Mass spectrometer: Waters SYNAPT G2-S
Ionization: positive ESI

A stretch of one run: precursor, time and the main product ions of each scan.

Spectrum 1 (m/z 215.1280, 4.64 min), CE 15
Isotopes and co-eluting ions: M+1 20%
<peak_mz>173.9303 175.8986 136.9206 156.8842 71.9297 102.9508 197.0645 134.9411 199.1974 88.0218 136.9335 201.0898 111.0471 116.9329</peak_mz>
<abundance>100 69 65 65 51 47 47 47 43 41 39 33 31 31</abundance>

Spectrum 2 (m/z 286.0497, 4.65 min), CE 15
<peak_mz>209.8708 210.8747 227.8818 209.8769 192.8636 254.9438 227.9032 200.8929 210.8808 126.9888 97.9666 156.8894 174.8808 128.8736 187.1337 202.8566 168.9249 184.8832 189.1271 210.0229 133.9073 220.0935 240.8934 140.8630 157.8586 168.9092 194.0893 212.8708</peak_mz>
<abundance>100 58 52 24 18 15 15 14 13 13 12 12 12 11 11 10 9 9 9 9 8 7 7 7 7 7 7 7</abundance>

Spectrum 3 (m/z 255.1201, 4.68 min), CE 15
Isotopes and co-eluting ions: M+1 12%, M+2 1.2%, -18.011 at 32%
<peak_mz>171.8548 155.8596 150.9165 122.1233 127.9397 64.8946 158.9286 155.1898 198.9311 90.9851 210.8218 147.1049 74.8882 96.9260 154.1898 222.1299 195.0283 149.9048 161.8537 255.1212 192.8781 217.8494 153.0195 142.8906 239.9652 199.9348 204.8573 62.0125</peak_mz>
<abundance>100 89 80 65 63 60 60 48 47 45 43 42 38 38 37 37 36 35 35 35 34 34 34 33 33 33 31 30</abundance>

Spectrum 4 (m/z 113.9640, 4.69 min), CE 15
<peak_mz>87.9437 76.1379 76.1233</peak_mz>
<abundance>100 71 61</abundance>

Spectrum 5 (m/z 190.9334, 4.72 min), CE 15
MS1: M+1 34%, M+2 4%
<peak_mz>137.0501 107.0520 136.0477 135.0449 105.9603 135.0406 151.9144 107.0480</peak_mz>
<abundance>100 90 59 59 51 46 43 29</abundance>

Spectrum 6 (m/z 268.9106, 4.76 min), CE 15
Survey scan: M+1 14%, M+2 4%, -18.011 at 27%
<peak_mz>203.2088 220.8677 250.1658 137.9508 126.9739 164.1171 185.9277 130.0658 242.1172 168.9276 256.0818 155.0807 198.8920 131.0858 140.0328 254.9680 169.0434 120.9066 192.9133 213.8291 124.9002 213.0403 150.9123 190.8894 216.9683 249.1055 118.9217 114.9817</peak_mz>
<abundance>100 75 71 69 68 63 63 59 59 56 54 53 51 49 49 49 47 44 44 44 42 41 39 39 39 39 39 36</abundance>

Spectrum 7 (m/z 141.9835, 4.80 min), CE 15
<peak_mz>141.9844 103.9565 100.9584 72.7997</peak_mz>
<abundance>100 63 57 34</abundance>

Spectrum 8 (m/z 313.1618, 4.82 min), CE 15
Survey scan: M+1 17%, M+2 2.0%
<peak_mz>313.1580 313.1659 211.8721 69.9359 230.0140 131.0270 163.9169 258.9449 268.8997 194.9323 255.1701 237.1272 168.9037 193.0488 220.1505 309.2633 209.8767 295.1526 265.7757 309.3058 84.1034 148.0455 225.2186 109.1154 213.8468 95.0560 228.8906 295.0646</peak_mz>
<abundance>100 97 92 58 46 41 41 41 40 38 38 34 34 34 34 33 29 29 27 27 26 26 26 25 25 23 22 22</abundance>

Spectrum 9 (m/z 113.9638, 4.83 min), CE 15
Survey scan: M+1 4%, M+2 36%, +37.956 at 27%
<peak_mz>64.9193</peak_mz>
<abundance>100</abundance>

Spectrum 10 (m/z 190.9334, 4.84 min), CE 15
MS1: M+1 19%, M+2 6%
<peak_mz>136.0476 107.0478 135.0550 93.0711 145.9071 145.9294 134.8927 100.0235 102.9541 152.9041 120.9743 84.1105 132.9037</peak_mz>
<abundance>100 74 74 67 65 53 45 43 39 39 37 31 29</abundance>

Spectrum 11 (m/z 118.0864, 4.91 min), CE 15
<peak_mz>91.0532</peak_mz>
<abundance>100</abundance>

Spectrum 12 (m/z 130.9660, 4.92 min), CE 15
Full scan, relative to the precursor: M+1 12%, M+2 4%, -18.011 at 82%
<peak_mz>77.2805 115.9635 124.9627 89.6258</peak_mz>
<abundance>100 81 75 50</abundance>

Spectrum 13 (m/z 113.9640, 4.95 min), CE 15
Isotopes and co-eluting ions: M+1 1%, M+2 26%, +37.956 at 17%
<peak_mz>105.8787 104.1372 105.9117 101.0810 107.9156 62.9677 53.9376 81.0617</peak_mz>
<abundance>100 75 55 52 52 43 41 36</abundance>

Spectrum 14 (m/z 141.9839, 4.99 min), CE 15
<peak_mz>107.9946 131.0696 60.0010 100.9571</peak_mz>
<abundance>100 45 35 31</abundance>

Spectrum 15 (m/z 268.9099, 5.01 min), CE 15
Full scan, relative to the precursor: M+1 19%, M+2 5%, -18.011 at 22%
<peak_mz>170.7998 163.8801 216.0138 53.0773 252.8952 192.1810 141.9801 192.8715 149.0257 247.2951 173.0465 210.8867 154.1868 242.0459 199.8209 220.2066 232.2186 210.1018 210.9278 211.1739 86.9367 206.0076 149.9057 199.2408 249.1631 161.0822 196.9850 135.0291</peak_mz>
<abundance>100 92 86 78 74 66 64 57 55 55 54 54 53 50 47 47 47 46 46 45 43 43 41 41 38 36 35 34</abundance>

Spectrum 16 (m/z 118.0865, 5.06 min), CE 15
<peak_mz>117.5591 118.0831</peak_mz>
<abundance>100 93</abundance>

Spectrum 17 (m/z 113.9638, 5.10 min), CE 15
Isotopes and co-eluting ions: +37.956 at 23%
<peak_mz>56.9149</peak_mz>
<abundance>100</abundance>

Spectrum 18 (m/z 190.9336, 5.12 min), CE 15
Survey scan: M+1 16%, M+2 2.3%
<peak_mz>132.9046 135.0463 116.9320 112.9539 133.0499 107.0526 168.9241 107.0478 65.0391</peak_mz>
<abundance>100 45 22 16 14 13 12 12 12</abundance>

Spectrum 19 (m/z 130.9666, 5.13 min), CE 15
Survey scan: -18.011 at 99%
<peak_mz>130.0666</peak_mz>
<abundance>100</abundance>

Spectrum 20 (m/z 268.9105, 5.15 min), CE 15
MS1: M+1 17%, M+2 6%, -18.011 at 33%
<peak_mz>54.9001 181.9183 170.9898 235.7344 248.8651 176.8841 197.1697 119.0481 110.1148 157.8943 202.2473 118.0653 132.9514 155.8603 189.9653 132.1026 150.0715 160.0027 198.9321 157.8389 232.2623 108.0421 214.0115 153.0221 132.9020 174.9751 186.9207 191.2043</peak_mz>
<abundance>100 56 52 51 50 41 41 40 39 38 36 36 35 34 33 32 32 32 32 31 31 27 27 27 26 26 26 25</abundance>

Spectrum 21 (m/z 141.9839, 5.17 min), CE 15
<peak_mz>100.9570 101.9409 116.0636 101.0237 102.0141</peak_mz>
<abundance>100 65 62 59 52</abundance>

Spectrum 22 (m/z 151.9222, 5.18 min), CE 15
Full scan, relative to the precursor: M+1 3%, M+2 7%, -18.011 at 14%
<peak_mz>134.9431</peak_mz>
<abundance>100</abundance>

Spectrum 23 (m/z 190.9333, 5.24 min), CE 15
<peak_mz>107.0492 119.8508 101.8987 177.0276 61.0278 132.9703 120.0902 72.9379 109.0131 112.9568 184.9353</peak_mz>
<abundance>100 69 61 55 44 41 37 33 25 24 21</abundance>

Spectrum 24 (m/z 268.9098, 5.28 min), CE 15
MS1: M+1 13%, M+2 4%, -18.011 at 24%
<peak_mz>154.9835 99.8991 148.9239 156.8908 226.9243 130.0782 121.9902 217.1781 149.9050 192.8715 139.0313 103.0562 210.2547 100.9453 136.9504 177.9657 252.8600 107.0401 264.2321 122.0633 198.9267 200.1487 254.9419 107.1337 252.7520 84.0412 88.0244 96.9124</peak_mz>
<abundance>100 97 86 68 65 61 55 55 54 54 49 48 48 46 46 46 46 45 44 42 42 42 42 41 41 41 39 39</abundance>

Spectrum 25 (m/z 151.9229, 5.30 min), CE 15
<peak_mz>113.9648 97.9716 102.0028 72.9360 87.9575</peak_mz>
<abundance>100 92 81 75 65</abundance>

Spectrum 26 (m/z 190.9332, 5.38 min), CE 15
<peak_mz>107.0501 132.9028 165.0703 147.9417 135.0451 135.0401 68.9818 124.0477</peak_mz>
<abundance>100 55 28 25 20 20 17 14</abundance>

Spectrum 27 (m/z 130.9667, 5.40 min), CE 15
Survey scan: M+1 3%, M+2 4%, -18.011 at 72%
<peak_mz>115.9651 100.9570 124.9621</peak_mz>
<abundance>100 49 49</abundance>

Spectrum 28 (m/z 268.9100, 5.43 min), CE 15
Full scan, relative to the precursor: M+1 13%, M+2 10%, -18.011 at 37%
<peak_mz>109.8659 227.8856 139.8622 185.0953 130.9104 158.8845 147.9123 228.0757 190.9375 150.9205 237.0092 190.1202 204.9954 158.9229 192.8709 154.9830 151.9200 235.8869</peak_mz>
<abundance>100 87 78 76 67 64 58 58 53 49 47 44 44 40 40 37 33 33</abundance>

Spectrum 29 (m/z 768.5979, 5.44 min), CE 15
<peak_mz>85.0715 685.9921 685.5710 625.8095 672.4673 764.8604 675.5402 129.0626 759.3704 761.3071 570.5250 671.6065 329.2866 611.2581 451.1993 594.3489 611.1917 167.0843 479.0169 679.6286 314.8577 413.2079 538.0593 384.1945 476.2228 649.3428 150.0920 765.5903</peak_mz>
<abundance>100 42 38 36 33 24 22 20 17 17 16 16 16 16 15 15 15 13 13 13 13 13 12 11 11 11 10 10</abundance>

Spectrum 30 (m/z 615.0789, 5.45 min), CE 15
<peak_mz>477.0547 600.3110 379.2269 204.9979 502.1883 527.2714 299.1003 396.9035 533.2513 197.8547 577.7065 130.0680 116.0695 443.3497 130.0632 521.7344 449.6819 528.2955 328.9656 419.8417 170.0618 234.1000 239.0506 301.1856 444.2284 440.7088 483.2236</peak_mz>
<abundance>100 74 68 56 53 49 47 47 46 44 44 44 42 39 36 35 33 33 28 28 26 26 26 26 26 25 25</abundance>

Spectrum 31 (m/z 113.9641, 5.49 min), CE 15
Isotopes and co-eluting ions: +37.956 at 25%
<peak_mz>111.4381 72.9247</peak_mz>
<abundance>100 60</abundance>

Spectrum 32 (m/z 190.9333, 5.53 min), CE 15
<peak_mz>132.9050 135.0407 134.8977 110.9747 130.9070 107.0499 105.0565 123.9575 135.1756 150.9161 72.9378 113.9612</peak_mz>
<abundance>100 79 71 65 54 53 43 41 41 41 38 38</abundance>

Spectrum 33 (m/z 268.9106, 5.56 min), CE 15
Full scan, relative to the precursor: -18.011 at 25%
<peak_mz>126.1020 132.9031 167.9185 199.1296 57.0535 200.1840 63.0002 173.8436 185.0526 116.0765 225.9374 148.9209 151.9069 154.8632 229.1974 140.9524 183.9358 225.7946 226.1773 265.7407 133.9047 169.8725 186.8853 237.2821 142.9006 109.0880 216.9388 255.7800</peak_mz>
<abundance>100 100 85 85 83 78 76 67 65 61 61 57 57 57 57 54 54 54 52 50 48 48 46 46 43 41 39 39</abundance>

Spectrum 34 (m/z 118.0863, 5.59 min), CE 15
<peak_mz>59.0731 118.0882</peak_mz>
<abundance>100 34</abundance>

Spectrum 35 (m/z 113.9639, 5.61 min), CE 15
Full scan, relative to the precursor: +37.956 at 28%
<peak_mz>73.9708 101.8857 104.0435 68.0288 89.9412 107.0723 51.0816 54.9131 78.0848</peak_mz>
<abundance>100 63 55 46 46 46 34 34 34</abundance>

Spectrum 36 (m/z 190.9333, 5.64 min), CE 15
<peak_mz>132.9035 83.0721 133.0764 120.9547 107.0488</peak_mz>
<abundance>100 53 41 31 29</abundance>

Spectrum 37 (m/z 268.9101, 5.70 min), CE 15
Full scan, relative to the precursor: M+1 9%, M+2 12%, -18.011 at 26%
<peak_mz>148.9207 134.8922 185.1209 153.1139 163.9200 210.8737 96.0793 194.9704 209.9357 212.8836 228.8938 168.9195 190.9345 211.8828 171.8552 124.0866 130.8970 208.9026 83.0869 156.9836 215.1713 144.9167 196.0150 198.9321 190.9289 149.9072 169.8664 177.2053</peak_mz>
<abundance>100 90 84 75 73 71 69 67 65 61 55 53 51 49 49 45 45 45 39 39 35 33 33 33 31 31 31 31</abundance>

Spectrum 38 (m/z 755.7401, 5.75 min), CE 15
<peak_mz>699.3766 699.7193 746.6227 699.0371 700.0426 699.0617 699.7045 644.8521 550.5730 699.0203 725.5022 755.7455 413.1902 267.9757 470.8504 727.0273 747.8843 594.3169 717.3438 254.1629 711.3358 698.9991 549.0184 684.3438 237.8546 651.3148 479.3985 733.0923</peak_mz>
<abundance>100 56 38 37 35 27 24 19 19 18 17 17 16 16 16 15 15 15 15 15 14 14 14 14 13 13 13 13</abundance>

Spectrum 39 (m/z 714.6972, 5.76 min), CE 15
<peak_mz>703.4281 688.8491 660.3213 201.1244 601.2632 415.2541 488.9306 472.2676 524.5604 409.0275 540.5007 163.0909 227.8302 269.1227 510.4156 296.1718 603.3069 468.1932 297.8604 618.6595 307.1216 671.9614 73.0662 661.3152 708.3855 183.1487 552.7649 290.1130</peak_mz>
<abundance>100 84 76 53 50 49 44 37 36 35 34 32 32 32 32 31 31 30 29 29 28 28 27 27 27 26 26 25</abundance>

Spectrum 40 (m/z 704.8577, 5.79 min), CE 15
<peak_mz>231.0980 86.0972 574.2879 138.0582 351.1721 667.9971 170.0528 209.0948 359.8725 74.0601 540.2977 548.6669 618.6166 622.3276 360.1081 198.0698 473.2036 608.6384 644.8050 201.1329 251.9444 300.1573 647.3154 535.7905 674.4017 273.1198 512.2923 551.2759</peak_mz>
<abundance>100 97 75 74 67 67 61 61 61 59 59 57 57 56 54 52 52 51 51 51 49 49 49 46 46 43 43 43</abundance>

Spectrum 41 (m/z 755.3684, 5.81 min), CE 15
<peak_mz>497.5593 738.0220 717.0208 746.1091 661.6330 128.0177 76.9389 746.6285 590.2423 752.1372 381.0801 183.1847 544.2598 604.1642 559.9731 706.7523 262.9010 659.3132 746.8653 743.3775 710.6849 570.2548 646.7833 742.6746 149.0669 475.1977 548.7558 668.0741</peak_mz>
<abundance>100 93 91 85 77 75 73 73 71 65 62 61 57 57 56 54 53 52 52 52 51 49 49 48 48 48 47 47</abundance>

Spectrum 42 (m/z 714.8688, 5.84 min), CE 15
<peak_mz>623.3163 623.6722 432.2233 690.3418 193.1004 287.1620 348.7138 529.9788 479.2780 540.2617 651.6243 291.1214 536.7546 635.3398 249.0998 506.2326 191.0816 237.1339 326.1713 643.9738 158.0618 257.1960 537.7919 113.0691 405.1446 600.3315 550.3069 458.7582</peak_mz>
<abundance>100 66 57 57 51 51 51 51 49 48 48 47 47 47 46 46 45 44 44 44 43 43 41 40 40 40 39 38</abundance>

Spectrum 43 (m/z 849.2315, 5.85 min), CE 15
<peak_mz>805.4926 821.0219 734.3865 792.7161 614.2674 666.3011 793.3703 815.0937 715.8891 628.6679 474.7738 834.3408 181.1195 504.7581 775.6424 193.1337 551.1582 162.1017 258.1084 601.3094 669.2134 84.0792 208.0950 376.1941 413.4303 768.1878 173.0924 735.0991</peak_mz>
<abundance>100 85 75 64 57 57 55 55 54 52 43 42 40 37 36 35 34 33 32 32 32 31 31 30 30 30 29 29</abundance>

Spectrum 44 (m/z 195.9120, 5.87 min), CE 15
<peak_mz>72.9389 113.9647 96.9439 156.9728 63.0013 167.0865 158.0412</peak_mz>
<abundance>100 60 55 35 33 30 22</abundance>

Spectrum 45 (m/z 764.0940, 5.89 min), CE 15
<peak_mz>727.8550 732.0934 756.4731 464.4681 483.0789 712.1163 732.1644 716.8149 749.0809 221.0799 739.7694 749.6151 760.2715 662.5457 689.3509 542.9543 689.6539 212.1055 506.5126 512.8705 745.3218 746.3348 570.2820 454.2772 726.3228 331.3149 728.3527 509.9915</peak_mz>
<abundance>100 100 91 76 73 72 71 62 60 59 59 56 54 53 50 50 50 48 44 44 44 44 40 39 39 38 38 38</abundance>

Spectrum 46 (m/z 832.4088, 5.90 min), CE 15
<peak_mz>823.8527 827.1738 830.6756 195.1133 793.2749 84.0801 814.2328 131.0818 817.1874 828.5844 110.0730 436.2036 86.0974 497.8834 791.2612 749.3634 724.6956 823.9428 258.1375 409.6741 474.6786 225.1004 732.0072 438.7288 159.0944 188.2035 690.3398 536.2123</peak_mz>
<abundance>100 94 87 66 66 65 53 52 52 52 51 49 45 45 45 44 43 43 40 40 40 40 39 39 38 38 38 37</abundance>

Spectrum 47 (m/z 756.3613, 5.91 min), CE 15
<peak_mz>742.0177 217.0774 652.6141 674.9752 736.3570 226.1191 574.8016 400.1998 743.0677 751.0955 669.3320 438.1319 278.1203 692.3163 358.1527 719.1881 730.5082 119.0481 715.7213 735.3508 753.3566 165.1146 104.0569 240.1319 548.8204 590.2831 673.1995 228.2688</peak_mz>
<abundance>100 61 53 52 50 49 46 44 44 44 41 40 39 39 38 38 37 36 36 36 36 35 35 34 34 33 33 32</abundance>

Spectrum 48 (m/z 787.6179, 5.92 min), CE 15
<peak_mz>736.6062 779.0834 721.5428 557.6782 606.9593 195.0910 781.9626 541.2532 668.8175 566.2730 653.8448 325.0572 361.6817 255.1138 760.2769 120.0817 110.0674 605.3380 180.0768 549.8454 557.8201 255.1486 475.2358 599.7263 620.7655 715.2878 778.4365 627.8493</peak_mz>
<abundance>100 50 34 28 28 28 26 24 23 21 21 21 20 20 18 18 17 17 16 16 16 16 15 15 15 15 15 15</abundance>

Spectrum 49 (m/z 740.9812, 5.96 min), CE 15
<peak_mz>738.6062 740.9882 347.1672 120.0800 735.2305 738.3585 84.0809 460.2473 232.1393 136.0750 739.0046 733.2320 240.1354 110.0703 712.9227 710.3483 284.0292 715.8803 158.0935 643.3322 665.4813 729.3607 129.1014 175.1081 731.6057 499.7652 497.7733 704.0067</peak_mz>
<abundance>100 62 43 37 35 35 33 28 28 27 26 22 22 20 20 19 18 18 18 17 15 15 14 14 14 13 13 13</abundance>

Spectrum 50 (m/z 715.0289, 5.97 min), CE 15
<peak_mz>715.0288 256.8981 674.4147 700.2887 295.2175 701.9718 713.5146 707.1716 710.8862 651.9084 712.6756 673.0326 700.3463 710.8996 695.3578 445.2715 496.2988 656.9559 545.4884 616.1754 141.0697 490.7557 651.8233 396.2238 136.0783 577.8237 672.3776 682.8799</peak_mz>
<abundance>100 58 57 51 41 40 37 34 33 33 31 30 29 29 28 26 26 26 26 26 25 25 23 23 22 22 21 21</abundance>

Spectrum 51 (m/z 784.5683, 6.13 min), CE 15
<peak_mz>120.0813 129.1038 771.8375 772.6280 703.0447 769.0261 712.9891 784.5795 725.6091 627.3175 740.4836 710.5134 766.1362 727.1874 366.7593 741.0493 780.0098 643.9098 770.2907 159.0920 780.8007 177.1028 777.6032 765.6138 704.3086 765.2128 731.9956 136.0752</peak_mz>
<abundance>100 99 61 56 54 52 49 48 48 47 45 43 42 41 40 40 38 38 38 37 37 36 36 35 35 34 33 32</abundance>
